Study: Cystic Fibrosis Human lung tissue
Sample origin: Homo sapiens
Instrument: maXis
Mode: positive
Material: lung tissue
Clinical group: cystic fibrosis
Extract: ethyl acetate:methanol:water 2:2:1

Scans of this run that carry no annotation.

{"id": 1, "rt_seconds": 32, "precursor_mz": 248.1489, "mass_to_charge": [116.0720, 118.0864, 119.0885, 144.1076, 183.1130, 189.0773, 230.1177, 248.1477], "I": [8, 12, 5, 9, 11, 12, 6, 100]}

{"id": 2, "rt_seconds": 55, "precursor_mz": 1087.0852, "mass_to_charge": [120.0799, 166.0849, 167.0858, 922.0073, 923.0173, 924.0053], "I": [4, 25, 4, 100, 19, 4]}

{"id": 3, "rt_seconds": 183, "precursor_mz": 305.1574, "mass_to_charge": [129.1060, 305.1566], "I": [4, 100]}

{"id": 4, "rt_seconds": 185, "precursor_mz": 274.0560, "mass_to_charge": [126.0122, 140.0155, 142.0071, 145.0764, 156.0110, 165.0123, 167.0267, 183.0304, 211.0168, 227.0058], "I": [100, 21, 40, 27, 41, 21, 43, 16, 94, 33]}

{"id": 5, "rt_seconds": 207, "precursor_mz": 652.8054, "mass_to_charge": [129.1023, 147.1120, 213.0856, 226.1181, 240.1331, 244.1260, 344.1280, 544.2043, 585.2454, 652.8053], "I": [61, 8, 9, 19, 7, 10, 7, 9, 7, 100]}

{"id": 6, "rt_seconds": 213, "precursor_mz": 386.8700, "mass_to_charge": [104.0523, 129.0992, 133.0868, 177.1099, 215.1410, 244.1589, 327.2112, 371.2263, 372.2279, 386.8699], "I": [19, 10, 15, 18, 12, 8, 7, 100, 25, 10]}

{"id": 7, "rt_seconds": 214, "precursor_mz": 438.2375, "mass_to_charge": [101.0723, 265.1563, 438.2406], "I": [10, 14, 100]}

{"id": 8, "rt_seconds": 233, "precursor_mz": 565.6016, "mass_to_charge": [129.1016, 133.0855, 213.0867, 226.1163, 240.1351, 262.1395, 409.2107, 547.3309, 548.3328, 565.6029], "I": [20, 7, 10, 7, 13, 11, 7, 28, 6, 100]}

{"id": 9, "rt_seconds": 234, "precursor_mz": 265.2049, "mass_to_charge": [198.1561, 206.1710, 207.1619, 214.1700, 215.1768, 235.1746, 244.1808, 245.1825, 256.1978, 265.2047], "I": [18, 5, 9, 3, 2, 16, 52, 4, 4, 100]}

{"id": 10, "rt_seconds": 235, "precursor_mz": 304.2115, "mass_to_charge": [144.1001, 145.0497, 304.2123], "I": [6, 9, 100]}

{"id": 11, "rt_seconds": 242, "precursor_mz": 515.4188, "mass_to_charge": [100.1112, 140.1066, 181.0735, 269.0880, 270.0898, 338.2784, 356.2900, 374.3033, 416.3230, 515.4180], "I": [7, 7, 8, 99, 20, 6, 6, 13, 5, 100]}

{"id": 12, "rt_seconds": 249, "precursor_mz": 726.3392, "mass_to_charge": [129.1031, 130.1091, 226.1193, 240.1334, 244.1293, 294.1825, 344.1296, 544.2066, 545.2144, 726.3414], "I": [58, 6, 13, 17, 22, 13, 9, 17, 6, 100]}

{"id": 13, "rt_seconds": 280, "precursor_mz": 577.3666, "mass_to_charge": [124.0802, 133.0861, 177.1116, 560.3364, 560.8370, 568.8526, 569.3521, 569.8517, 570.3581, 577.3652], "I": [23, 52, 28, 14, 11, 96, 87, 31, 12, 100]}

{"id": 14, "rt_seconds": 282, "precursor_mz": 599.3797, "mass_to_charge": [102.0667, 124.0801, 133.0861, 177.1124, 221.1386, 582.3503, 590.8680, 591.3678, 591.8677, 599.3806], "I": [8, 7, 31, 23, 11, 10, 62, 49, 15, 100]}

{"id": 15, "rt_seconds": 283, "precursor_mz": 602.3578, "mass_to_charge": [133.0863, 177.1124, 582.8474, 590.8637, 591.3674, 591.8652, 599.3786, 599.8807, 600.3800, 602.3606], "I": [45, 25, 11, 72, 50, 37, 100, 73, 58, 14]}

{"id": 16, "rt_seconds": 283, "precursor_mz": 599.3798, "mass_to_charge": [102.0665, 124.0802, 133.0858, 155.0986, 177.1120, 582.8505, 590.8650, 591.3707, 591.8640, 599.3784], "I": [25, 14, 92, 13, 25, 14, 65, 44, 21, 100]}

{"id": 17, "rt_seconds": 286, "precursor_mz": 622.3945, "mass_to_charge": [102.0691, 124.0827, 133.0861, 146.0901, 177.1109, 221.1328, 612.8771, 613.3799, 613.8828, 622.3943], "I": [19, 34, 94, 20, 46, 19, 87, 100, 42, 69]}

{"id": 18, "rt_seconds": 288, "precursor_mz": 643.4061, "mass_to_charge": [102.0681, 133.0864, 146.0954, 155.0965, 177.1112, 333.0665, 634.8920, 635.3927, 635.8916, 643.4053], "I": [8, 28, 5, 5, 9, 5, 36, 23, 7, 100]}

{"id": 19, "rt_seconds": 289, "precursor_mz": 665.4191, "mass_to_charge": [102.0675, 124.0792, 133.0864, 146.0936, 155.0984, 177.1113, 656.9052, 657.4066, 657.9069, 665.4200], "I": [8, 10, 30, 4, 4, 14, 27, 17, 9, 100]}

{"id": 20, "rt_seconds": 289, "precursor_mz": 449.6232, "mass_to_charge": [102.0686, 124.0817, 133.0862, 155.0980, 177.1110, 199.1238, 221.1384, 243.1512, 265.1642, 438.2700], "I": [25, 17, 100, 36, 92, 46, 82, 54, 49, 45]}

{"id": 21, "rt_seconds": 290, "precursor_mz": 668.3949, "mass_to_charge": [124.0807, 133.0863, 177.1112, 656.9102, 657.4062, 657.9065, 665.4166, 665.9180, 666.4196, 668.3942], "I": [9, 37, 18, 30, 24, 16, 100, 64, 39, 11]}

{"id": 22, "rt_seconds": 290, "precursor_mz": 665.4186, "mass_to_charge": [124.0820, 133.0861, 134.0872, 146.0922, 155.0982, 177.1130, 656.9037, 657.4083, 658.4026, 665.4181], "I": [9, 43, 8, 9, 12, 28, 31, 15, 8, 100]}

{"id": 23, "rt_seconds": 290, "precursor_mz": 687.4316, "mass_to_charge": [102.0683, 124.0809, 131.0694, 133.0866, 155.0981, 177.1106, 678.9131, 679.4191, 679.9215, 687.4317], "I": [9, 8, 4, 38, 9, 12, 25, 18, 10, 100]}

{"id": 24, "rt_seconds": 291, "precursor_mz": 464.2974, "mass_to_charge": [102.0679, 133.0864, 155.0988, 177.1119, 199.1242, 221.1381, 243.1501, 265.1638, 452.9463, 453.2822], "I": [40, 100, 51, 92, 57, 96, 58, 44, 61, 44]}

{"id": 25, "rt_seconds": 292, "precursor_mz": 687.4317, "mass_to_charge": [102.0678, 124.0821, 133.0861, 134.0907, 155.0975, 177.1125, 678.9175, 679.4214, 679.9170, 687.4295], "I": [7, 7, 36, 4, 12, 15, 20, 12, 5, 100]}

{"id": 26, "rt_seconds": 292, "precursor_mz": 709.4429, "mass_to_charge": [102.0685, 124.0804, 133.0868, 146.0927, 177.1127, 221.1401, 700.9308, 701.4326, 701.9357, 709.4449], "I": [6, 4, 29, 3, 12, 6, 14, 14, 7, 100]}

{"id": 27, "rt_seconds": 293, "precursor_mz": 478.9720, "mass_to_charge": [102.0674, 133.0864, 155.0987, 177.1124, 199.1251, 221.1372, 243.1500, 265.1649, 467.9536, 473.2986], "I": [26, 95, 37, 100, 54, 93, 41, 40, 35, 28]}

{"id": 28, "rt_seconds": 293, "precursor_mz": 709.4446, "mass_to_charge": [124.0811, 133.0868, 146.0945, 155.0974, 177.1115, 221.1394, 700.9307, 701.4366, 701.9324, 709.4442], "I": [5, 34, 7, 10, 22, 7, 22, 9, 8, 100]}

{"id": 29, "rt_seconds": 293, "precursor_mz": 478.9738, "mass_to_charge": [102.0680, 133.0859, 155.0977, 177.1115, 199.1248, 221.1374, 243.1500, 265.1635, 309.1897, 467.9567], "I": [31, 65, 30, 100, 44, 70, 41, 29, 21, 30]}

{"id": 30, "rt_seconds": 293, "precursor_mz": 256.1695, "mass_to_charge": [152.0628, 153.0653, 165.0706, 166.0776, 167.0872, 168.0890], "I": [26, 3, 23, 10, 100, 19]}

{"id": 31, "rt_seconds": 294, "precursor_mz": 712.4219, "mass_to_charge": [102.0666, 133.0861, 155.0982, 177.1118, 700.9334, 701.4298, 701.9329, 709.4446, 709.9455, 710.4510], "I": [16, 20, 11, 24, 20, 23, 13, 100, 100, 45]}

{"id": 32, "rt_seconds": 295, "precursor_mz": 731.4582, "mass_to_charge": [124.0797, 133.0849, 134.0899, 155.1003, 177.1122, 221.1359, 265.1620, 722.9454, 723.4462, 731.4597], "I": [5, 29, 6, 13, 11, 8, 5, 16, 11, 100]}

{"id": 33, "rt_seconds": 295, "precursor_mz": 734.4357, "mass_to_charge": [133.0859, 177.1131, 221.1349, 722.9340, 723.4457, 723.9476, 731.4547, 731.9588, 732.4604, 734.4370], "I": [21, 19, 15, 21, 23, 15, 91, 100, 45, 14]}

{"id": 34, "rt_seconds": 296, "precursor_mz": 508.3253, "mass_to_charge": [102.0685, 133.0862, 155.0987, 177.1127, 199.1250, 221.1385, 243.1510, 496.9726, 497.3095, 502.9832], "I": [33, 92, 45, 100, 34, 59, 47, 67, 48, 51]}

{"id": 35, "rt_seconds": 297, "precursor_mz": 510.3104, "mass_to_charge": [124.0812, 133.0862, 177.1122, 199.1250, 221.1376, 243.1510, 265.1640, 496.9738, 497.3076, 502.9837], "I": [22, 93, 100, 35, 61, 50, 29, 39, 37, 50]}

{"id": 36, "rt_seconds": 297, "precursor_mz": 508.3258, "mass_to_charge": [124.0806, 133.0863, 177.1123, 199.1244, 221.1378, 243.1495, 265.1637, 496.9720, 497.3073, 502.9813], "I": [33, 100, 75, 27, 61, 35, 32, 61, 30, 27]}

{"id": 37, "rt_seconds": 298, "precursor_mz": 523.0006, "mass_to_charge": [102.0690, 133.0863, 155.0978, 177.1121, 221.1383, 243.1505, 265.1636, 511.9805, 517.3246, 517.6591], "I": [46, 97, 38, 99, 68, 54, 36, 54, 100, 69]}

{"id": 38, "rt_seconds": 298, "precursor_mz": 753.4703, "mass_to_charge": [102.0662, 124.0827, 133.0871, 155.0988, 177.1113, 221.1367, 744.9631, 745.4586, 745.9611, 753.4695], "I": [9, 8, 35, 13, 28, 12, 12, 12, 8, 100]}

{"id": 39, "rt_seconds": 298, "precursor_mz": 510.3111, "mass_to_charge": [102.0692, 124.0818, 133.0865, 177.1130, 199.1254, 221.1372, 243.1517, 496.9748, 497.3065, 502.9822], "I": [43, 33, 89, 100, 54, 77, 42, 42, 53, 54]}

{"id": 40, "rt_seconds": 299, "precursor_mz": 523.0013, "mass_to_charge": [102.0675, 133.0867, 177.1122, 221.1384, 243.1504, 511.6504, 511.9842, 517.3235, 517.6586, 517.9921], "I": [26, 100, 65, 50, 28, 44, 41, 63, 54, 25]}

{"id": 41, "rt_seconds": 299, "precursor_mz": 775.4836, "mass_to_charge": [131.0694, 133.0876, 144.0758, 155.0987, 167.0840, 177.1108, 221.1394, 766.9733, 767.4792, 775.4832], "I": [11, 19, 10, 14, 12, 19, 13, 17, 10, 100]}

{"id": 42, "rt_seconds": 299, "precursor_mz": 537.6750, "mass_to_charge": [133.0865, 143.0816, 177.1125, 221.1376, 526.3223, 526.6545, 531.9989, 532.3341, 532.6706, 537.6760], "I": [78, 70, 88, 51, 68, 42, 100, 81, 56, 30]}

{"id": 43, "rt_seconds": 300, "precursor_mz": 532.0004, "mass_to_charge": [115.0517, 133.0853, 143.0820, 160.0422, 177.1114, 221.1366, 243.1512, 302.1142, 359.1351, 518.1695], "I": [5, 10, 100, 16, 9, 6, 6, 9, 8, 22]}

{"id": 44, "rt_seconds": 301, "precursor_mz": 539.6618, "mass_to_charge": [102.0678, 133.0862, 177.1110, 221.1383, 398.0766, 526.3261, 526.6621, 532.0004, 532.3323, 532.6664], "I": [38, 94, 100, 69, 46, 47, 49, 81, 91, 44]}

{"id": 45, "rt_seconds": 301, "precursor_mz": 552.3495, "mass_to_charge": [133.0862, 177.1116, 221.1385, 265.1631, 540.9991, 541.3337, 546.6754, 547.0093, 547.3446, 552.3516], "I": [72, 56, 40, 30, 44, 34, 100, 100, 53, 35]}

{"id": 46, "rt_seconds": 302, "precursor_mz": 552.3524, "mass_to_charge": [102.0682, 124.0807, 133.0865, 177.1122, 221.1381, 541.0004, 546.6756, 547.0093, 547.3448, 552.3497], "I": [41, 37, 100, 71, 43, 36, 88, 70, 44, 39]}

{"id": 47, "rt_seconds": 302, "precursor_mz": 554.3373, "mass_to_charge": [124.0804, 133.0860, 177.1118, 221.1373, 541.3350, 546.6758, 547.0096, 547.3431, 552.3478, 552.6846], "I": [33, 93, 66, 42, 31, 88, 100, 44, 36, 30]}

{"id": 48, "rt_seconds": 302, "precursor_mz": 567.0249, "mass_to_charge": [102.0684, 124.0807, 133.0861, 177.1125, 555.6748, 556.0082, 561.3503, 561.6865, 562.0179, 567.0273], "I": [30, 36, 86, 65, 40, 38, 87, 100, 57, 44]}

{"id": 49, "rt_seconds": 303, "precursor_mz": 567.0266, "mass_to_charge": [102.0683, 124.0806, 133.0865, 177.1117, 221.1373, 555.6767, 561.3524, 561.6849, 562.0178, 567.0249], "I": [42, 34, 100, 45, 36, 28, 92, 93, 51, 55]}

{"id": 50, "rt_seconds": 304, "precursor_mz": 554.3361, "mass_to_charge": [124.0796, 133.0858, 177.1115, 221.1376, 540.9976, 541.3295, 546.6768, 547.0087, 547.3441, 552.3466], "I": [39, 86, 83, 67, 45, 67, 100, 94, 44, 40]}

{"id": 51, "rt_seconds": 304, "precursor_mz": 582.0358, "mass_to_charge": [102.0677, 133.0865, 146.0926, 177.1124, 221.1386, 570.3514, 576.0266, 576.3601, 576.6938, 582.0355], "I": [36, 100, 27, 38, 27, 28, 83, 66, 47, 45]}

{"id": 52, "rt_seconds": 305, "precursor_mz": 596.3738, "mass_to_charge": [102.0676, 133.0862, 177.1113, 221.1362, 585.0241, 585.3550, 590.7007, 591.0356, 591.3696, 596.3748], "I": [16, 59, 42, 18, 25, 18, 100, 90, 48, 96]}

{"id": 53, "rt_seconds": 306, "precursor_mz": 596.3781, "mass_to_charge": [102.0677, 124.0812, 133.0865, 177.1115, 221.1365, 585.3567, 590.7017, 591.0378, 591.3693, 596.3766], "I": [43, 26, 100, 48, 30, 20, 91, 63, 53, 66]}

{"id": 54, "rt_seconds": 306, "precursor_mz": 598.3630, "mass_to_charge": [124.0811, 133.0860, 177.1120, 221.1370, 590.7013, 591.0352, 591.3661, 591.7070, 596.3784, 596.7111], "I": [19, 100, 55, 18, 100, 62, 41, 20, 78, 59]}

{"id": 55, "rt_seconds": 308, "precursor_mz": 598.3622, "mass_to_charge": [102.0679, 124.0812, 133.0866, 177.1109, 221.1377, 590.7028, 591.0382, 591.3704, 596.3803, 596.7119], "I": [31, 23, 47, 43, 28, 100, 61, 22, 65, 41]}

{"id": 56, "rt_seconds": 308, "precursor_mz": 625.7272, "mass_to_charge": [102.0681, 124.0809, 133.0863, 146.0936, 177.1118, 614.7093, 620.0529, 620.3862, 620.7191, 625.7299], "I": [50, 28, 100, 26, 65, 22, 77, 82, 31, 92]}

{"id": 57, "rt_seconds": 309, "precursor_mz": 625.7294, "mass_to_charge": [102.0681, 124.0806, 133.0862, 146.0929, 177.1128, 221.1377, 620.0511, 620.3878, 620.7224, 625.7286], "I": [32, 31, 100, 23, 50, 23, 56, 56, 29, 90]}

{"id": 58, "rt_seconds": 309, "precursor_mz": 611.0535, "mass_to_charge": [102.0675, 124.0786, 133.0863, 155.0996, 177.1112, 243.1488, 605.3776, 605.7097, 606.0453, 611.0504], "I": [19, 23, 87, 25, 54, 29, 100, 62, 44, 74]}

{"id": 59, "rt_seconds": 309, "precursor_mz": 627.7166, "mass_to_charge": [102.0673, 124.0801, 133.0865, 146.0919, 155.0979, 620.0506, 620.3816, 620.7240, 625.7259, 626.0662], "I": [21, 25, 100, 20, 20, 70, 72, 59, 94, 86]}

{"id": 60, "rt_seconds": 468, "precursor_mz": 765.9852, "mass_to_charge": [104.1077, 184.0725, 313.2748, 459.2480, 460.2469, 496.3362, 518.3199, 519.3264, 520.3211, 763.4744], "I": [29, 10, 8, 30, 10, 6, 100, 35, 10, 11]}

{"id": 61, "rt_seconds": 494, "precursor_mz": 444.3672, "mass_to_charge": [144.1046, 444.3693], "I": [12, 100]}

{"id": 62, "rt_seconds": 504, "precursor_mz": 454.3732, "mass_to_charge": [133.0859, 155.1807, 177.1106, 221.1423, 243.2315, 283.1761, 287.2576, 437.3454, 438.3503, 454.3712], "I": [13, 5, 25, 5, 8, 27, 6, 100, 30, 22]}

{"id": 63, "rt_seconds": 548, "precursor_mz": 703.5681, "mass_to_charge": [184.0722, 185.0701, 253.5955, 703.5695], "I": [100, 5, 8, 11]}

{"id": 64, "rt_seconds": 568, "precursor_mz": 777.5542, "mass_to_charge": [95.0835, 146.9813, 184.0739, 441.2446, 465.2345, 575.5054, 577.5143, 597.4830, 598.4951, 721.4843], "I": [9, 100, 28, 11, 22, 45, 9, 36, 10, 16]}

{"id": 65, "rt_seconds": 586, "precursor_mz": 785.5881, "mass_to_charge": [124.9998, 146.9812, 184.0740, 185.0771, 781.5588, 782.5709, 783.5653, 785.5870], "I": [6, 4, 100, 9, 5, 11, 4, 11]}

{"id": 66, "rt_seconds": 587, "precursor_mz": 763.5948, "mass_to_charge": [124.9992, 184.0735, 185.0768, 186.0799, 759.5689, 760.5769, 761.5947], "I": [4, 100, 13, 4, 18, 19, 9]}

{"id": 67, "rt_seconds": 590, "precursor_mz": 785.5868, "mass_to_charge": [104.1071, 124.9999, 146.9809, 184.0739, 185.0762, 186.0806, 781.5516, 782.5663, 783.5731, 785.5858], "I": [2, 4, 5, 100, 6, 2, 3, 8, 5, 15]}

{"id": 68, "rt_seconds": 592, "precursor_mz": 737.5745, "mass_to_charge": [124.9988, 184.0731, 185.0759, 186.0791, 733.5521, 734.5643, 735.5726], "I": [3, 100, 11, 4, 10, 27, 22]}

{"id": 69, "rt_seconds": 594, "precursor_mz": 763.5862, "mass_to_charge": [125.0005, 184.0737, 185.0759, 186.0772, 759.5709, 760.5785, 761.5850], "I": [3, 100, 13, 2, 24, 14, 11]}

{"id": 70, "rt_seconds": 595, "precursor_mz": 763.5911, "mass_to_charge": [125.0006, 184.0737, 185.0765, 186.0783, 759.5665, 760.5778, 761.5838], "I": [4, 100, 9, 3, 10, 15, 8]}

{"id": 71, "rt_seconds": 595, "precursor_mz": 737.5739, "mass_to_charge": [124.9997, 184.0734, 185.0787, 186.0773, 733.5562, 734.5653, 735.5694], "I": [11, 100, 12, 8, 12, 46, 23]}

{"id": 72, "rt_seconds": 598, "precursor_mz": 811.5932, "mass_to_charge": [125.0009, 146.9821, 184.0733, 185.0757, 186.0740, 603.5306, 807.5626, 808.5810, 809.5811, 811.5976], "I": [9, 23, 100, 12, 5, 6, 11, 43, 25, 8]}

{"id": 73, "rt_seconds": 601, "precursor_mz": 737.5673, "mass_to_charge": [184.0736, 185.0756, 186.0794, 733.5508, 734.5650, 735.5718], "I": [100, 13, 5, 12, 39, 20]}

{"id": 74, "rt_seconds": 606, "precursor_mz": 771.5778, "mass_to_charge": [124.9987, 146.9808, 184.0734, 185.0750, 767.5779, 768.5668, 769.5660], "I": [6, 9, 100, 12, 17, 14, 8]}

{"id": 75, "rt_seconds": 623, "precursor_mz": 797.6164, "mass_to_charge": [162.9527, 184.0737, 185.0798, 605.5421, 606.5507, 782.5460, 793.5965, 794.5963, 795.6088], "I": [7, 100, 12, 6, 5, 5, 7, 17, 7]}

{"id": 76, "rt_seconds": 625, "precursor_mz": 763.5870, "mass_to_charge": [125.0002, 184.0743, 185.0773, 186.0757, 759.5742, 760.5762, 761.5883], "I": [5, 100, 9, 3, 13, 11, 8]}

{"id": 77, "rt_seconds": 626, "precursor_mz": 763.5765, "mass_to_charge": [125.0001, 184.0739, 185.0763, 186.0770, 759.5684, 760.5775, 761.5858], "I": [3, 100, 10, 3, 11, 13, 7]}

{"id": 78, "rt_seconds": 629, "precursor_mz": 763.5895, "mass_to_charge": [125.0011, 184.0744, 185.0766, 186.0777, 759.5701, 760.5791, 761.5841], "I": [4, 100, 9, 3, 9, 11, 8]}

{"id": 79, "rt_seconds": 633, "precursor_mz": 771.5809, "mass_to_charge": [146.9800, 184.0735, 185.0766, 186.0770, 342.3090, 627.5330, 628.5394, 767.5748, 768.5729, 769.5658], "I": [5, 100, 15, 5, 5, 21, 20, 28, 22, 18]}

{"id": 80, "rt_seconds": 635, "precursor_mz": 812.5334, "mass_to_charge": [146.9803, 184.0741, 185.0745, 626.5191, 627.5294, 755.4976, 808.5881, 809.5908, 810.5817, 812.5267], "I": [8, 100, 14, 7, 6, 7, 20, 18, 12, 14]}

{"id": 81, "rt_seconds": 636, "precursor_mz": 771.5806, "mass_to_charge": [184.0739, 185.0781, 186.0750, 341.3065, 627.5311, 628.5369, 758.5651, 767.5786, 768.5740, 769.5685], "I": [100, 13, 10, 17, 29, 20, 9, 41, 21, 12]}

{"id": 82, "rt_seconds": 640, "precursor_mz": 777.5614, "mass_to_charge": [146.9816, 184.0733, 575.5063, 576.4978, 597.4838, 598.4922, 721.4795, 774.6389], "I": [100, 69, 58, 17, 58, 18, 36, 24]}

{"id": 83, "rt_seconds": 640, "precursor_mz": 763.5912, "mass_to_charge": [125.0007, 184.0736, 185.0767, 759.5693, 760.5799, 761.5870], "I": [4, 100, 9, 12, 15, 10]}

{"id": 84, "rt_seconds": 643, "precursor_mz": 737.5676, "mass_to_charge": [124.9994, 184.0730, 185.0745, 186.0811, 733.5552, 734.5643, 735.2441, 735.5671, 737.5691], "I": [6, 100, 15, 5, 10, 30, 2, 16, 4]}

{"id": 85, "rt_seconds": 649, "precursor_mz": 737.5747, "mass_to_charge": [125.0007, 184.0735, 185.0778, 186.0809, 420.7921, 551.4921, 733.5563, 734.5666, 735.5713], "I": [3, 100, 15, 3, 6, 3, 15, 33, 21]}

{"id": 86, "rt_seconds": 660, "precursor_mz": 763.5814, "mass_to_charge": [124.9991, 184.0734, 185.0750, 186.0771, 577.5151, 759.5676, 760.5755, 761.5872], "I": [7, 100, 14, 3, 2, 17, 17, 10]}

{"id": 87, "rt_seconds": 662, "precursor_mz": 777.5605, "mass_to_charge": [146.9823, 184.0735, 185.0777, 263.2342, 385.2653, 575.5046, 597.4821, 721.4688, 774.6152, 775.5840], "I": [100, 81, 17, 16, 20, 19, 34, 19, 26, 23]}

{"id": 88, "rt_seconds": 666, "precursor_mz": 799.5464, "mass_to_charge": [184.0732, 185.0755, 785.5791, 796.5811, 797.5277, 797.5911], "I": [100, 8, 6, 37, 10, 18]}

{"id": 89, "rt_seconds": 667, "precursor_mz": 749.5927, "mass_to_charge": [124.9996, 184.0725, 185.0784, 364.2552, 389.3030, 512.3115, 605.5383, 746.5596, 747.5798, 749.5909], "I": [9, 100, 9, 14, 12, 7, 8, 13, 11, 9]}

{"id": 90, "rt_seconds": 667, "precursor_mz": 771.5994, "mass_to_charge": [184.0730, 185.0773, 186.0757, 341.3068, 627.5270, 628.5305, 767.5794, 768.5645, 769.5872, 771.5937], "I": [100, 10, 7, 16, 22, 14, 15, 29, 13, 9]}

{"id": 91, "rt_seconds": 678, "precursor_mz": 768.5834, "mass_to_charge": [124.9995, 146.9808, 184.0744, 185.0761, 627.5302, 628.5256, 766.5728, 768.5846], "I": [4, 6, 100, 10, 5, 3, 20, 29]}

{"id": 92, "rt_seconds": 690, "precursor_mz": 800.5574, "mass_to_charge": [184.0745, 185.0787, 194.9995, 796.6146, 797.5982, 798.5729], "I": [100, 15, 7, 18, 13, 6]}

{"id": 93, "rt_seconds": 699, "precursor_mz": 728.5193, "mass_to_charge": [184.0727, 728.5193], "I": [100, 12]}

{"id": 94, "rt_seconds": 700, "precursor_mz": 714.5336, "mass_to_charge": [184.0731, 185.0760, 577.5151, 711.4774], "I": [100, 4, 14, 5]}

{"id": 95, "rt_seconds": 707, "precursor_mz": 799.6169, "mass_to_charge": [98.9845, 124.9999, 184.0739, 185.0767, 186.0782, 195.0025, 795.6089, 796.6038, 797.6168], "I": [2, 5, 100, 10, 5, 3, 20, 16, 6]}

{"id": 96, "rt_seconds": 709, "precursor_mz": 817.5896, "mass_to_charge": [125.0013, 184.0736, 337.2739, 338.2730, 629.5503, 630.5646, 813.6149, 814.6204, 815.6986, 817.5925], "I": [10, 100, 11, 10, 11, 8, 7, 12, 9, 9]}

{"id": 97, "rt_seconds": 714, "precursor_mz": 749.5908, "mass_to_charge": [184.0741, 185.0747, 186.0799, 361.2725, 392.2928, 611.5383, 745.5823, 746.5728, 747.5775, 749.5879], "I": [100, 7, 5, 11, 8, 5, 8, 14, 16, 8]}

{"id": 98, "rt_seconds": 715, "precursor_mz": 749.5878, "mass_to_charge": [125.0028, 184.0740, 185.0761, 361.2709, 392.2907, 611.5399, 745.5912, 746.5728, 747.5735, 749.5831], "I": [4, 100, 7, 6, 5, 4, 4, 6, 12, 4]}

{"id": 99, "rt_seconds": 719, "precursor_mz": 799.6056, "mass_to_charge": [104.1079, 125.0020, 184.0740, 185.0766, 186.0769, 195.0005, 795.6128, 796.5234, 796.6185, 797.6151], "I": [4, 5, 100, 10, 4, 3, 12, 3, 23, 10]}

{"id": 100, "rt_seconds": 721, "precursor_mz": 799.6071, "mass_to_charge": [124.9993, 184.0740, 185.0769, 186.0751, 606.5397, 795.6042, 796.6092, 797.6190, 799.6118], "I": [6, 100, 14, 6, 2, 7, 22, 12, 5]}

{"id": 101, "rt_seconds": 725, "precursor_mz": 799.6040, "mass_to_charge": [124.9986, 146.9832, 184.0736, 185.0770, 186.0765, 795.5969, 796.6199, 797.5289, 797.6221, 799.6048], "I": [3, 5, 100, 7, 4, 4, 14, 3, 12, 5]}

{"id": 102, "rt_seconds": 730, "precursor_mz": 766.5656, "mass_to_charge": [184.0730, 185.0785, 311.2539, 312.2660, 313.2634, 339.2892, 573.4830, 762.5846, 763.6065, 766.5644], "I": [100, 14, 6, 5, 4, 8, 3, 10, 10, 9]}

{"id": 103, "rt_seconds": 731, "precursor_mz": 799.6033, "mass_to_charge": [125.0013, 184.0729, 185.0754, 361.2665, 796.6155, 797.6049, 799.6059], "I": [6, 100, 13, 6, 36, 13, 15]}

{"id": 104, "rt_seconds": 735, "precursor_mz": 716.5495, "mass_to_charge": [184.0733, 185.0776, 264.2615], "I": [100, 7, 4]}

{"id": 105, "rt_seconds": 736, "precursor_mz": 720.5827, "mass_to_charge": [124.9982, 184.0729, 185.0744, 186.0754, 718.5699, 720.5813], "I": [5, 100, 9, 4, 9, 22]}

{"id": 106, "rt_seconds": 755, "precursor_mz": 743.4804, "mass_to_charge": [104.1105, 146.9808, 184.0737, 185.0765, 195.0017, 550.4875, 551.4845, 552.5018, 603.5222, 743.4787], "I": [4, 4, 100, 10, 6, 5, 5, 4, 8, 7]}

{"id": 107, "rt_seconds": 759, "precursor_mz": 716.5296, "mass_to_charge": [124.9981, 184.0737, 525.4716, 575.4946], "I": [6, 100, 5, 5]}

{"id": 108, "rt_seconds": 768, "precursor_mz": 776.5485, "mass_to_charge": [98.9831, 125.0010, 184.0735, 339.2917, 340.2961, 773.6076, 774.5901, 776.5447], "I": [4, 3, 100, 13, 5, 5, 8, 4]}

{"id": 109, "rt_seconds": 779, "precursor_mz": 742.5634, "mass_to_charge": [124.9990, 184.0739, 185.0764, 313.2690, 550.4937, 603.5261, 742.5666], "I": [7, 100, 7, 11, 5, 6, 7]}

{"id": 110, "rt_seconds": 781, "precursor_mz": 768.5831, "mass_to_charge": [184.0728, 195.0072, 313.2739, 339.2895, 575.5082, 576.5015, 577.5054, 764.6181, 766.5511, 768.5822], "I": [100, 10, 10, 35, 14, 10, 10, 8, 6, 17]}

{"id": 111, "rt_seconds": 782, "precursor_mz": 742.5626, "mass_to_charge": [124.9968, 184.0719, 185.0737, 549.4937, 550.4951, 599.5027], "I": [7, 100, 6, 5, 6, 12]}

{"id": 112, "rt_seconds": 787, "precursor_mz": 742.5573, "mass_to_charge": [146.9829, 184.0726, 185.0721, 549.4947, 550.4987], "I": [7, 100, 7, 10, 6]}

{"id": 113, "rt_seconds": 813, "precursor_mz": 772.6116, "mass_to_charge": [184.0728, 185.0762, 186.0799, 195.0035, 579.5214, 760.5756, 770.6118, 772.6105], "I": [100, 8, 6, 24, 12, 7, 19, 29]}

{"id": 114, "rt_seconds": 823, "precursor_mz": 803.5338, "mass_to_charge": [125.0013, 184.0734, 185.0763], "I": [4, 100, 5]}

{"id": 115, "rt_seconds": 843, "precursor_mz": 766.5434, "mass_to_charge": [109.1000, 184.0727, 239.2378, 265.2500, 577.5161, 578.5168, 579.5243, 625.5197, 762.5918, 766.5359], "I": [14, 94, 12, 13, 100, 48, 12, 25, 26, 22]}

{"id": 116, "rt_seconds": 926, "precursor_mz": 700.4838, "mass_to_charge": [125.0010, 184.0738, 185.0764], "I": [4, 100, 4]}

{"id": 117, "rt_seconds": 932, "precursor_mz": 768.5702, "mass_to_charge": [146.9818, 184.0743, 185.0772, 577.5178, 578.5206, 625.5168, 626.5250, 725.5494, 766.5353, 768.5761], "I": [8, 100, 14, 9, 6, 7, 6, 6, 7, 17]}

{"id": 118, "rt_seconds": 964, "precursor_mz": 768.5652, "mass_to_charge": [124.9988, 184.0733, 185.0764, 577.5199, 578.5255, 625.5212, 764.5554, 765.5626, 766.5652, 768.5725], "I": [4, 100, 7, 17, 5, 5, 6, 5, 8, 14]}
